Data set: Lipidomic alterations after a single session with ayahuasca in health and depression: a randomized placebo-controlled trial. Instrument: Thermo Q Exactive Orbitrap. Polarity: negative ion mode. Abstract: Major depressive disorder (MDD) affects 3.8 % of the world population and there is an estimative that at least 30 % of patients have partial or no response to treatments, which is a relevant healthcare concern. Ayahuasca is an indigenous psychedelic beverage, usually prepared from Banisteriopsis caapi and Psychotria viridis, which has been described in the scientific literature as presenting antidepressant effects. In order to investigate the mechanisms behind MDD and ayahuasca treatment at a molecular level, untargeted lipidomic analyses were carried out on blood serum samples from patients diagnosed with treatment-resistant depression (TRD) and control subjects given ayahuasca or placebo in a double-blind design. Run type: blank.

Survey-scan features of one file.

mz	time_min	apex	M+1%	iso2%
201.0354	3.80	8.8e4	-	-
436.8582	3.80	8.3e4	-	-
172.9501	3.80	7.4e4	-	-
375.1663	3.80	6.7e4	-	-
396.8765	3.80	6.4e4	-	-
117.0194	3.80	5.9e4	-	-
223.7983	3.81	9.9e4	-	-
122.0248	3.81	7.7e4	-	-
493.3387	3.81	6.7e4	-	-
255.1237	3.82	6.8e4	-	-
381.0324	3.82	6.6e4	-	-
251.1481	3.82	6.5e4	-	-
333.1552	3.82	6.2e4	-	-
467.3123	3.84	2.0e5	-	-
364.9281	3.84	9.9e4	-	-
188.8976	3.85	2.0e5	-	-
335.8961	3.85	6.1e4	-	-
234.9288	3.86	1.1e5	-	-
299.1498	3.86	8.4e4	-	-
357.1916	3.86	7.0e4	-	-
154.9951	3.87	5.8e4	-	-
212.9285	3.87	5.8e4	-	-
165.0192	3.88	7.9e4	-	-
142.9097	3.88	7.3e4	-	-
444.2625	3.88	6.3e4	-	-
257.2395	3.90	8.7e4	-	-
225.1496	3.90	7.4e4	-	-
226.1451	3.90	7.0e4	-	-
371.8682	3.91	2.0e5	-	-
358.9507	3.91	7.6e4	-	-
285.1343	3.91	6.6e4	-	-
280.2363	3.91	6.4e4	-	-
300.9121	3.91	6.3e4	-	-
136.8630	3.91	6.1e4	-	-
116.0798	3.91	6.1e4	-	-
510.9184	3.91	5.9e4	-	-
111.0200	3.92	8.0e4	-	-
293.9456	3.92	7.7e4	-	-
330.9018	3.92	7.6e4	-	-
451.8752	3.93	1.6e5	41	-
172.9501	3.93	7.4e4	-	-
376.9436	3.93	6.6e4	-	-
127.9966	3.95	6.5e4	-	-
283.1914	3.95	5.9e4	-	-
351.2209	3.96	1.9e5	-	-
337.2361	3.96	1.5e5	-	-
146.9598	3.96	1.3e5	-	-
413.2210	3.96	6.8e4	-	-
141.0112	3.97	2.3e5	-	-
331.1763	3.97	7.2e4	-	-
491.2456	3.97	7.0e4	-	-
270.2521	3.97	6.8e4	-	-
169.1234	3.97	6.6e4	-	-
235.9208	3.97	6.5e4	-	-
410.1621	3.97	5.9e4	-	-
217.0880	3.98	1.2e5	-	-
227.0925	3.98	7.0e4	-	-
310.9565	3.98	5.8e4	-	-
183.0047	3.99	8.1e4	-	-
418.9676	3.99	7.4e4	-	-
352.8571	3.99	7.0e4	-	-
367.8859	3.99	6.5e4	-	-
393.9043	4.01	1.7e5	-	-
494.8279	4.01	8.1e4	-	-
332.8839	4.01	7.9e4	-	-
127.0765	4.01	7.6e4	-	-
251.1481	4.03	6.9e4	-	-
287.9115	4.04	3.1e5	-	-
141.0266	4.04	6.5e4	-	-
534.8204	4.04	6.2e4	-	-
155.0083	4.04	5.9e4	-	-
139.0231	4.06	9.4e4	-	-
225.1133	4.06	7.0e4	-	-
222.9765	4.06	6.6e4	-	-
169.0171	4.06	6.6e4	-	-
212.9285	4.06	6.0e4	-	-
140.9721	4.07	1.3e5	-	-
216.9178	4.07	1.3e5	-	-
125.9001	4.07	1.1e5	-	-
253.1445	4.07	6.9e4	-	-
201.0159	4.07	6.7e4	-	-
285.2074	4.07	6.6e4	-	-
817.5790	4.08	8.5e4	-	-
521.2374	4.08	7.0e4	-	-
153.0921	4.08	6.9e4	-	-
282.2521	4.08	6.8e4	-	-
156.9515	4.09	8.9e4	-	-
472.9170	4.11	8.4e4	-	-
113.0245	4.11	6.9e4	-	-
424.8561	4.12	1.1e5	-	-
418.9130	4.12	7.6e4	-	-
171.0664	4.12	6.9e4	-	-
217.0219	4.12	6.7e4	-	-
141.0112	4.13	2.4e5	-	-
136.9359	4.13	6.5e4	-	-
146.9601	4.14	1.3e5	-	-
347.8781	4.14	9.3e4	-	-
213.1135	4.14	7.9e4	-	-
301.1656	4.15	6.6e4	-	-
418.9675	4.15	6.1e4	-	-
444.8636	4.17	7.1e4	-	-
146.9184	4.17	6.3e4	-	-
206.9806	4.17	6.2e4	-	-
141.0122	4.18	1.8e5	-	-
415.2337	4.18	6.8e4	-	-
163.0764	4.20	6.0e4	-	-
375.1661	4.20	6.0e4	-	-
318.0369	4.22	8.9e4	-	-
534.8204	4.22	6.3e4	-	-
140.9129	4.23	1.0e5	-	-
259.1188	4.23	6.8e4	-	-
141.0244	4.24	1.1e5	-	-
327.2541	4.24	7.0e4	-	-
255.1239	4.24	6.5e4	-	-
216.9847	4.25	6.4e4	-	-
165.0558	4.25	6.0e4	-	-
219.9991	4.27	6.9e4	-	-
279.9181	4.27	6.2e4	-	-
146.9601	4.28	1.2e5	-	-
141.0628	4.29	1.1e5	-	-
217.0904	4.29	1.0e5	-	-
163.0765	4.29	6.8e4	-	-
376.8915	4.30	8.1e4	-	-
345.1555	4.30	6.0e4	-	-
173.0455	4.31	8.6e4	-	-
154.0146	4.31	6.7e4	-	-
114.9363	4.33	5.8e4	-	-
194.9399	4.34	8.3e4	-	-
257.2397	4.34	6.7e4	-	-
307.9931	4.36	2.2e5	-	-
217.0876	4.36	1.2e5	-	-
567.2248	4.36	6.9e4	-	-
381.0328	4.36	6.3e4	-	-
274.8795	4.36	5.9e4	-	-
116.0799	4.39	8.0e4	-	-
201.0159	4.39	5.8e4	-	-
251.1482	4.40	8.0e4	-	-
136.8631	4.40	7.7e4	-	-
259.1553	4.40	7.2e4	-	-
227.0926	4.40	5.8e4	-	-
548.2579	4.41	6.3e4	-	-
141.0112	4.43	2.4e5	-	-
512.8385	4.43	9.5e4	-	-
225.1135	4.43	8.2e4	-	-
376.9439	4.43	6.5e4	-	-
396.8765	4.43	6.4e4	-	-
113.0245	4.43	6.3e4	-	-
128.0354	4.43	5.8e4	-	-
406.9361	4.44	7.2e4	-	-
291.0079	4.44	6.1e4	-	-
217.0134	4.45	2.3e5	-	-
286.9508	4.46	6.5e4	-	-
410.1622	4.46	6.4e4	-	-
240.9455	4.46	6.1e4	-	-
298.2468	4.46	6.0e4	-	-
378.9851	4.48	7.0e4	-	-
436.8585	4.48	6.5e4	-	-
123.0565	4.49	7.9e4	-	-
334.9932	4.49	7.0e4	-	-
279.9181	4.50	1.5e5	-	-
140.9724	4.50	1.3e5	-	-
249.1497	4.50	7.9e4	-	-
283.1915	4.52	6.7e4	-	-
389.0764	4.52	6.1e4	-	-
320.9968	4.54	7.2e4	-	-
127.0765	4.54	6.8e4	-	-
471.2817	4.54	6.4e4	-	-
271.1916	4.54	6.0e4	-	-
572.8049	4.55	9.4e4	-	-
209.0044	4.56	8.4e4	-	-
313.2384	4.56	6.3e4	-	-
415.1976	4.56	6.2e4	-	-
245.1031	4.56	6.0e4	-	-
431.2286	4.57	8.2e4	-	-
548.2582	4.57	6.4e4	-	-
255.1605	4.57	6.1e4	-	-
139.0765	4.57	5.8e4	-	-
319.0338	4.57	5.8e4	-	-
146.9600	4.59	1.3e5	-	-
215.1652	4.59	7.7e4	-	-
301.0777	4.59	7.1e4	-	-
387.2027	4.59	6.8e4	-	-
285.1346	4.59	6.7e4	-	-
359.2077	4.59	6.1e4	-	-
157.0506	4.60	8.5e4	-	-
111.0201	4.60	7.5e4	-	-
229.1079	4.60	6.8e4	-	-
259.1552	4.60	6.6e4	-	-
153.0921	4.60	6.5e4	-	-
122.0248	4.60	6.4e4	-	-
129.0194	4.61	7.7e4	-	-
141.0261	4.61	6.5e4	-	-
172.1061	4.61	5.9e4	-	-
216.9155	4.62	8.1e4	-	-
396.1461	4.62	7.0e4	-	-
188.9719	4.62	5.9e4	-	-
125.9002	4.64	9.2e4	-	-
415.2338	4.64	6.5e4	-	-
313.1296	4.64	5.8e4	-	-
136.8631	4.65	8.9e4	-	-
